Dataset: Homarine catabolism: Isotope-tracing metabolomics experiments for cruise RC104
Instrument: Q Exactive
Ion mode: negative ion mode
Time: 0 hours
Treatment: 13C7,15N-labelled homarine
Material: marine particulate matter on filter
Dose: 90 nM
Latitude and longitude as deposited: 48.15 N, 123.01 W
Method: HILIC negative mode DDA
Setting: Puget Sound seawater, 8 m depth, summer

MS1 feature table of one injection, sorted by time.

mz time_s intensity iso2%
115.9196 654 2.4e4 -
168.8837 654 2.3e4 -
210.8395 654 2.1e4 -
229.8066 654 1.5e4 -
154.0863 654 1.3e4 -
130.9158 654 1.3e4 -
98.9834 654 1.2e4 -
204.8480 655 6.2e4 -
212.8612 655 5.3e4 107
157.0608 655 4.2e4 -
95.9564 655 2.7e4 -
264.8362 655 1.8e4 -
199.1695 655 1.3e4 -
269.8823 655 1.2e4 -
216.8556 656 3.1e4 -
189.8797 656 2.5e4 -
282.7705 656 2.0e4 -
202.8597 656 2.0e4 -
142.9161 656 1.6e4 -
222.8143 658 8.6e4 -
122.0348 658 6.8e4 -
65.0132 658 6.8e4 -
208.8423 658 5.0e4 -
110.0347 658 5.0e4 -
68.0129 658 5.0e4 -
133.0508 658 5.0e4 -
164.8368 658 3.1e4 -
99.0185 658 2.8e4 -
84.0190 658 2.3e4 -
180.8586 658 2.2e4 -
65.9972 658 2.1e4 -
152.0455 658 1.7e4 -
96.7223 658 1.7e4 -
130.8964 659 2.5e4 -
236.1135 659 2.0e4 -
215.8591 659 2.0e4 -
244.8729 659 1.5e4 -
217.9297 659 1.5e4 -
107.0367 659 1.4e4 -
97.0186 659 1.4e4 -
282.8023 659 1.3e4 -
186.8818 660 8.3e4 -
187.8826 660 2.4e4 -
293.1758 660 2.1e4 -
118.9505 660 1.5e4 -
132.0291 660 1.3e4 -
160.9049 661 3.1e4 -
116.9164 661 2.1e4 -
170.8808 661 2.0e4 -
219.9266 661 2.0e4 -
96.9863 661 2.0e4 -
123.0187 661 1.6e4 -
119.0339 661 1.5e4 -
286.1060 663 4.3e4 -
161.8414 663 2.8e4 -
108.9006 663 2.6e4 -
186.8904 663 2.3e4 -
108.0554 663 1.5e4 -
100.0027 663 1.4e4 -
288.1032 664 1.8e4 -
183.9300 665 5.5e4 -
74.9606 665 4.1e4 -
166.8358 665 4.1e4 -
184.8933 665 3.8e4 -
159.0667 665 3.5e4 -
175.0616 665 3.4e4 -
61.0361 665 3.3e4 -
168.8311 665 3.0e4 -
96.9532 665 2.8e4 -
163.8385 665 2.5e4 -
171.9135 665 2.2e4 -
228.8719 665 1.8e4 -
72.9918 665 1.7e4 -
172.0619 665 1.5e4 -
136.8620 666 7.7e4 -
166.8341 666 4.9e4 -
174.8282 666 3.5e4 -
226.9065 666 2.8e4 -
312.1299 666 2.4e4 -
204.8567 666 1.9e4 -
230.9010 666 1.6e4 -
159.8441 666 1.6e4 -
153.9474 666 1.3e4 -
152.9145 666 1.3e4 -
61.0168 668 6.0e4 -
153.8675 668 4.4e4 -
228.9038 668 3.2e4 -
246.8701 668 2.0e4 -
244.8815 668 1.3e4 -
168.9242 669 1.8e4 -
209.9483 670 8.0e4 -
61.1149 670 7.4e4 -
171.8310 670 4.7e4 -
166.9270 670 4.4e4 -
201.8014 670 4.2e4 -
158.8457 670 4.1e4 -
208.9405 670 3.8e4 -
210.9378 670 2.8e4 -
137.8907 670 1.8e4 -
150.9174 670 1.7e4 -
208.9084 670 1.5e4 -
119.9457 670 1.5e4 -
212.2381 670 1.3e4 -
61.0169 671 7.4e4 -
152.9467 671 6.3e4 -
193.8148 671 2.4e4 -
224.9180 671 2.3e4 -
190.9421 671 2.2e4 -
174.8262 671 2.1e4 -
118.0497 671 2.0e4 -
105.9881 671 2.0e4 -
212.2362 671 1.9e4 -
209.9414 671 1.3e4 -
158.9553 671 1.2e4 -
85.0281 673 3.6e4 -
151.9502 673 2.6e4 -
302.0245 673 2.2e4 -
138.0298 673 1.2e4 -
61.0168 674 6.7e4 -
121.0283 674 3.8e4 -
143.9145 674 1.9e4 -
248.9728 674 1.7e4 -
129.0181 676 8.2e4 -
96.9760 676 6.7e4 -
115.0388 676 4.6e4 -
94.9629 676 3.0e4 -
114.9005 676 2.5e4 -
243.0982 677 4.4e4 -
112.0391 677 2.0e4 -
173.0457 677 1.4e4 -
230.9543 677 1.4e4 -
119.9773 677 1.3e4 -
200.9530 677 1.1e4 -
212.1322 678 3.2e4 -
162.0662 678 2.7e4 -
288.9577 678 1.2e4 -
211.2793 679 4.0e4 -
71.0125 679 2.8e4 -
212.0169 679 2.6e4 -
125.8986 679 1.9e4 -
118.0034 679 1.4e4 -
85.0282 681 4.6e4 -
163.9864 681 2.7e4 -
165.0397 681 1.2e4 -
61.9839 681 1.2e4 -
155.9993 682 4.8e4 -
94.0033 682 1.6e4 -
101.0343 682 1.5e4 -
237.0016 682 1.5e4 -
160.9533 682 1.5e4 -
221.1539 682 1.4e4 -
116.9273 684 7.4e4 -
134.0348 684 5.1e4 -
118.0398 684 4.7e4 -
121.0395 684 3.3e4 -
150.9583 684 3.2e4 -
256.0952 684 2.5e4 -
187.0612 684 1.8e4 -
79.9560 684 1.8e4 -
146.0349 684 1.8e4 -
129.0545 684 1.6e4 -
161.0823 684 1.5e4 -
164.0456 684 1.5e4 -
110.0428 684 1.4e4 -
340.9161 684 1.2e4 -
119.0238 684 1.1e4 -
318.0957 685 8.1e4 -
95.9748 685 6.0e4 -
101.0231 685 3.1e4 -
197.0213 685 2.6e4 -
154.9462 685 2.5e4 -
150.9370 685 2.3e4 -
82.9528 685 2.2e4 -
145.0132 685 1.7e4 -
130.0271 685 1.1e4 -
121.0282 686 4.8e4 -
61.9903 686 1.3e4 -
94.9629 688 3.8e4 -
136.8619 688 2.1e4 -
78.9655 688 1.7e4 -
157.0608 689 3.1e4 -
152.9701 689 2.4e4 -
194.9051 689 1.6e4 -
61.1150 690 7.1e4 -
154.9463 690 3.3e4 -
235.9532 690 2.0e4 -
92.9277 690 1.3e4 -
61.0170 691 4.7e4 -
136.9569 691 2.2e4 -
77.9683 691 1.8e4 -
143.0340 691 1.6e4 -
173.9565 691 1.5e4 -
142.9161 691 1.3e4 -
203.9355 691 1.2e4 -
191.0552 693 2.0e4 -
149.0458 693 2.0e4 -
65.0132 694 6.2e4 -
331.1143 694 3.6e4 -
258.9439 694 2.3e4 -
94.9734 694 2.0e4 -
